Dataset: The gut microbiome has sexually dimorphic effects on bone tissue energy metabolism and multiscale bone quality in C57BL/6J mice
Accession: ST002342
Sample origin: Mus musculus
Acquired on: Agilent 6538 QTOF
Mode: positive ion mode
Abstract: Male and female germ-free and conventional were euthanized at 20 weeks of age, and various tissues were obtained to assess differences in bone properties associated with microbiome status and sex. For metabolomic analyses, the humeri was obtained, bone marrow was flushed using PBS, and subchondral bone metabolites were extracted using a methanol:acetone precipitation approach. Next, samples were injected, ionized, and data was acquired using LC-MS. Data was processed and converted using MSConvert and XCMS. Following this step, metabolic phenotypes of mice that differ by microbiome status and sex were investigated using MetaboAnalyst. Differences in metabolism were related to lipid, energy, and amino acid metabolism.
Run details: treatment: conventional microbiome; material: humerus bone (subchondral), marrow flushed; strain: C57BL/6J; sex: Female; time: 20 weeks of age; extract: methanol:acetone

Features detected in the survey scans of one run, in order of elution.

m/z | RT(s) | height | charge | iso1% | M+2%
174.143 | 1347 | 2.7e3 | - | - | -
162.047 | 1347 | 2.5e3 | - | - | -
218.103 | 1347 | 2.1e3 | - | - | -
175.952 | 1347 | 1.9e3 | - | - | -
252.871 | 1349 | 1.9e3 | - | - | -
913.775 | 1349 | 1.7e3 | - | - | -
447.901 | 1350 | 3.2e3 | - | - | -
641.833 | 1350 | 2.4e3 | - | - | -
379.907 | 1350 | 2.2e3 | - | - | -
332.325 | 1351 | 2.0e3 | - | - | -
215.119 | 1353 | 3.5e3 | - | - | -
124.260 | 1353 | 3.1e3 | - | - | -
368.423 | 1353 | 2.5e3 | - | - | -
262.129 | 1353 | 2.4e3 | - | - | -
124.357 | 1353 | 2.3e3 | - | - | -
522.586 | 1353 | 2.1e3 | - | - | -
198.125 | 1354 | 5.2e3 | - | - | -
124.318 | 1354 | 2.8e3 | - | - | -
412.844 | 1354 | 2.4e3 | - | - | -
558.852 | 1354 | 2.0e3 | - | - | -
550.620 | 1357 | 4.4e3 | - | - | -
437.867 | 1357 | 3.3e3 | - | - | -
176.062 | 1357 | 3.0e3 | - | - | -
379.913 | 1357 | 2.5e3 | - | - | -
213.139 | 1357 | 2.5e3 | - | - | -
389.243 | 1358 | 2.0e3 | - | - | -
268.958 | 1361 | 3.0e3 | - | - | -
573.840 | 1361 | 2.8e3 | - | - | -
641.825 | 1362 | 2.8e3 | - | - | -
709.819 | 1362 | 2.8e3 | - | - | -
515.882 | 1364 | 3.7e3 | - | - | -
175.030 | 1364 | 2.7e3 | - | - | -
305.148 | 1365 | 6.0e3 | - | - | -
598.842 | 1365 | 5.4e3 | - | - | -
530.855 | 1365 | 3.3e3 | - | - | -
227.158 | 1365 | 3.2e3 | - | - | -
981.759 | 1365 | 2.1e3 | - | - | -
124.280 | 1365 | 2.1e3 | - | - | -
270.975 | 1368 | 7.0e3 | - | - | -
546.823 | 1368 | 3.4e3 | - | - | -
